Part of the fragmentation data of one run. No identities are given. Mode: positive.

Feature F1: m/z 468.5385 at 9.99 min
strong (>30%): 338.3776 340.3933 356.3881
medium (5-30%): 272.2939 339.3852
weak (<5%): 424.4865 467.0232

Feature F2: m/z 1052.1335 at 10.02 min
strong (>30%): 508.5792 1033.9165 1052.1321
weak (<5%): 625.6320 633.6319

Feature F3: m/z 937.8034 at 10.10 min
strong (>30%): 937.7968
medium (5-30%): 852.7120
weak (<5%): 59.0625 850.8047 877.6433 934.7962

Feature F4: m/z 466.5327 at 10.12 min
strong (>30%): 466.5334
medium (5-30%): 300.3263 356.3892
weak (<5%): 284.3391 312.3263 312.3675 338.3774 340.3973 342.3750 356.4260

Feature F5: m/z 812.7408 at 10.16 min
strong (>30%): 534.5964
weak (<5%): 794.6877

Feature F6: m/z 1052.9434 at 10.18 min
strong (>30%): 652.6600 1052.9438
medium (5-30%): 624.6289 634.6464 1034.9227
weak (<5%): 606.6165

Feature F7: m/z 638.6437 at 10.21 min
strong (>30%): 620.6359 638.6486
medium (5-30%): 263.2731 281.2873 282.3153 323.3347
weak (<5%): 95.0864 109.1071 295.2980 300.3282 442.4648 550.5966 578.5937

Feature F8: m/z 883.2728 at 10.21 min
strong (>30%): 883.2764
medium (5-30%): 578.8132 579.8185 580.8260 581.8300 610.8819 611.8816 612.8915
weak (<5%): 578.8627 599.4995 600.4883 600.5159 610.8511 613.8918

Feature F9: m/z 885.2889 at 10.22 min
strong (>30%): 580.8327 885.2893
medium (5-30%): 581.8364 612.8888 613.8934
weak (<5%): 563.5099 579.8095 582.8357 589.5381 599.4993 611.8752 611.9006 882.4727

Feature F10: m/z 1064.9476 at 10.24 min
strong (>30%): 1046.9363 1064.9412
medium (5-30%): 264.2668 618.6189 646.6375
weak (<5%): 632.6232 632.6439 636.6288 903.7333 1047.9110 1061.5465

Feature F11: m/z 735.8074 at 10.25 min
strong (>30%): 648.7039 735.8024
medium (5-30%): 88.1127 184.0721

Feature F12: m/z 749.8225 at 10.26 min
strong (>30%): 648.7027 662.7184 749.8215
medium (5-30%): 102.1262 634.5959 691.7398 732.7802
weak (<5%): 184.0771 340.3694 536.6248 608.5380 667.5260

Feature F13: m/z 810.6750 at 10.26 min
strong (>30%): 810.6754
medium (5-30%): 264.2694 537.4793 551.5038 630.6148 792.6755
weak (<5%): 184.0716 509.4568 523.4668 532.5809 538.4952 612.6042 618.6155 648.6417

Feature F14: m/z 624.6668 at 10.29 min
strong (>30%): 624.6667
medium (5-30%): 520.5845 522.5958 606.6575 607.6585
weak (<5%): 268.3024 282.3160 296.3320 356.3917 536.6169 538.5984 588.6508 589.5914 606.6036

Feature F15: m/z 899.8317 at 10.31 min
strong (>30%): 599.5045 600.5091 601.5203 602.5236 882.7663
medium (5-30%): 575.5048 576.5018 577.5207 578.5222 603.5328 604.5402 625.5223 626.5219 864.7574

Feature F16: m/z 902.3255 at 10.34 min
strong (>30%): 597.8638 902.3268
medium (5-30%): 602.5222 613.8939
weak (<5%): 596.8615 598.8718 601.5129 603.5218 603.5399 604.5302 605.5275 614.8922 884.7689

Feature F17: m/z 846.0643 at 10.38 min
strong (>30%): 536.6168 549.4759 661.6202
medium (5-30%): 184.0738 536.5894 537.6174 547.4694 547.4843 573.5018 575.4994 577.5245 589.5688 661.5903
weak (<5%): 660.6086

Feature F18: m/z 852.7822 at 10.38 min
strong (>30%): 852.7856
medium (5-30%): 552.4989 553.5061 554.5145 576.5082 577.5071 578.5201 579.5223 580.5333
weak (<5%): 536.6110 550.4875 551.4767 551.4963 555.5224

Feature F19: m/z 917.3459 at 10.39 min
strong (>30%): 612.8846 613.8910 917.3463
medium (5-30%): 611.8796 614.8967
weak (<5%): 914.4100

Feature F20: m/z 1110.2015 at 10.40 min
strong (>30%): 536.6122 1110.2019
medium (5-30%): 537.6136 538.6199

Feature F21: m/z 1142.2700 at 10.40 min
strong (>30%): 536.6137
weak (<5%): 1106.9807

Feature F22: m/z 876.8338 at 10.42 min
strong (>30%): 576.5076 577.5118 578.5230 579.5267 602.5234 603.5271
medium (5-30%): 575.5037 601.5201 604.5386 605.5414 859.7684
weak (<5%): 841.7585 873.9875

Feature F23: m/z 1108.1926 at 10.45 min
strong (>30%): 536.6127 1108.2006
medium (5-30%): 1089.9493 1090.0034

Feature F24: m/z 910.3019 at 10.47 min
strong (>30%): 910.3038
medium (5-30%): 605.8411 606.8482 607.8517 608.8598 609.8681 610.8745 905.7585
weak (<5%): 607.9407 611.8660 611.8918 612.8950 613.8892 627.5229

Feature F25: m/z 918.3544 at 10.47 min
strong (>30%): 613.8930 918.3541
medium (5-30%): 612.8871 614.8986

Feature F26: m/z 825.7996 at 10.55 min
strong (>30%): 551.5043 552.5084
weak (<5%): 580.5430

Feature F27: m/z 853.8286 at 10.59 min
strong (>30%): 553.5108 578.5218 579.5262 580.5322
medium (5-30%): 551.4992 552.5079 554.5123 577.5182

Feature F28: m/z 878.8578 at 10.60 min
strong (>30%): 577.5176 578.5221 579.5250 604.5387 605.5417
medium (5-30%): 576.5077 580.5378 581.5419 603.5356 861.7845
weak (<5%): 575.5023 606.5530 607.5569 875.9993

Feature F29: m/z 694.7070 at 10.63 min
strong (>30%): 579.5348 694.7083
medium (5-30%): 323.3326 337.3462 379.3923 634.6535 676.7042
weak (<5%): 281.2865 282.3158 338.3797 407.2504

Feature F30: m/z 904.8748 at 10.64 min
strong (>30%): 603.5324 604.5388 605.5423
medium (5-30%): 601.5204 602.5244 606.5560 607.5593 887.7997
weak (<5%): 631.5572

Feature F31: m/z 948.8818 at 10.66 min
strong (>30%): 612.8854 613.8916 644.9434 645.9477 948.8889
medium (5-30%): 88.1138 327.2298 601.5200 611.8804 629.5560 643.9326 644.5387
weak (<5%): 631.5890 882.7803

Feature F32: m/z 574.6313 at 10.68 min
strong (>30%): 279.1593 574.6273
medium (5-30%): 149.0231 205.0858

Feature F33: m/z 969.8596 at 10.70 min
strong (>30%): 969.8656
medium (5-30%): 882.7614 909.7813
weak (<5%): 59.0630 564.6420 565.6443 578.6554 603.5405 650.6407 691.7772 884.7562 884.7831 911.7717 911.8061

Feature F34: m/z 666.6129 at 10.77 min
strong (>30%): 369.3523 565.6505
medium (5-30%): 551.5092 564.6525 648.6345
weak (<5%): 630.6298

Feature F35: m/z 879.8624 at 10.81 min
strong (>30%): 577.5207 578.5241 579.5362 580.5399 605.5517 606.5560
weak (<5%): 862.7979

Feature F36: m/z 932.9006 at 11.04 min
strong (>30%): 603.5345 605.5513 631.5662 633.5817
medium (5-30%): 575.5036 577.5184 592.6785 635.5977 659.5973 661.6149
weak (<5%): 915.8380

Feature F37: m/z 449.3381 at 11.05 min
strong (>30%): 59.0631 449.3414
weak (<5%): 102.1271 149.0268 221.0063

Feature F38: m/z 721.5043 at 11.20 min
strong (>30%): 451.2170 580.5469 606.5604
medium (5-30%): 59.0623 184.0746 353.3868 370.3513 397.2747 423.4429 623.5007 704.7481

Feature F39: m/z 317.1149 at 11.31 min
strong (>30%): 317.1177
medium (5-30%): 88.1126 256.9634 299.1749
weak (<5%): 89.1159 102.1260 128.9549 196.9168 256.8838 257.0003 299.2189 300.1779

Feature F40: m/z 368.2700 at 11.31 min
strong (>30%): 88.1124 89.1157 368.2674
medium (5-30%): 90.1188 199.9648 302.1522 323.3193 323.9532
weak (<5%): 322.2977

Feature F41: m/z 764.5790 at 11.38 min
strong (>30%): 579.5346 764.5757
medium (5-30%): 102.1287 623.5024 747.8400
weak (<5%): 185.0770 413.2736 623.5480 624.6757 663.7106

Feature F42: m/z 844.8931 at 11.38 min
strong (>30%): 184.0726 659.5990 786.8489
medium (5-30%): 565.6376 566.6498 580.4421 620.7133 690.6497 786.5990 842.2272
weak (<5%): 547.4685 564.6349 586.6185 826.8571

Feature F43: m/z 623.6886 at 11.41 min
strong (>30%): 300.3268 301.3302

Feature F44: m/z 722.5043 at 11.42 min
strong (>30%): 722.5015
medium (5-30%): 621.7124 705.4838
weak (<5%): 452.2177 576.6384 579.3054 579.3242 607.5457 607.5692 607.5893 620.7117 621.7437 623.7169 637.7148

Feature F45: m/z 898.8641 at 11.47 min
strong (>30%): 620.7084
medium (5-30%): 601.5173
weak (<5%): 599.5030

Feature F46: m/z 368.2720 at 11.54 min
strong (>30%): 88.1124 89.1158 368.2673
medium (5-30%): 90.1193 323.3145
weak (<5%): 199.9657

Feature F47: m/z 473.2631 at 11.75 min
strong (>30%): 473.2654
medium (5-30%): 59.0619 361.1930 413.2690
weak (<5%): 88.1121 211.0025 226.9964 249.0680 301.1321 357.1433 378.9235 385.0037 414.2619 438.9514

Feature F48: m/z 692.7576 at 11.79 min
strong (>30%): 414.2712 692.7654
medium (5-30%): 301.1399 302.1456 413.2682 577.5198
weak (<5%): 244.2638 282.3164 286.3132 310.3474 328.3625 675.4919

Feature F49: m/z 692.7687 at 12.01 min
strong (>30%): 414.2699 692.7643
medium (5-30%): 300.3252 301.1401 302.1443 328.3578 413.2663 577.5208
weak (<5%): 282.3158 286.3108 370.4049 412.4518 454.4970 538.5925

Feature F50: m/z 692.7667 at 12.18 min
strong (>30%): 328.3570 414.2712 692.7650
medium (5-30%): 301.1412 302.1438 356.3874 413.2673 577.5186
weak (<5%): 370.4061 538.5944

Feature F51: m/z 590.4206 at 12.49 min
strong (>30%): 573.4027
medium (5-30%): 133.0871 291.2319 447.2509 447.2792
weak (<5%): 135.0760 147.0828 265.1724 317.2498 335.2696

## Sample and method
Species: Mus musculus
Study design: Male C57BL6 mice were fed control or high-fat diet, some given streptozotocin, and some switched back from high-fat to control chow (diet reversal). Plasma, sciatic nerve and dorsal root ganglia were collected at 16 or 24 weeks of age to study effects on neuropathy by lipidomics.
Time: 24 weeks of age
Strain: C57BL/6
Material: sciatic nerve
Treatment: high-fat diet, diet reversed to control
Title: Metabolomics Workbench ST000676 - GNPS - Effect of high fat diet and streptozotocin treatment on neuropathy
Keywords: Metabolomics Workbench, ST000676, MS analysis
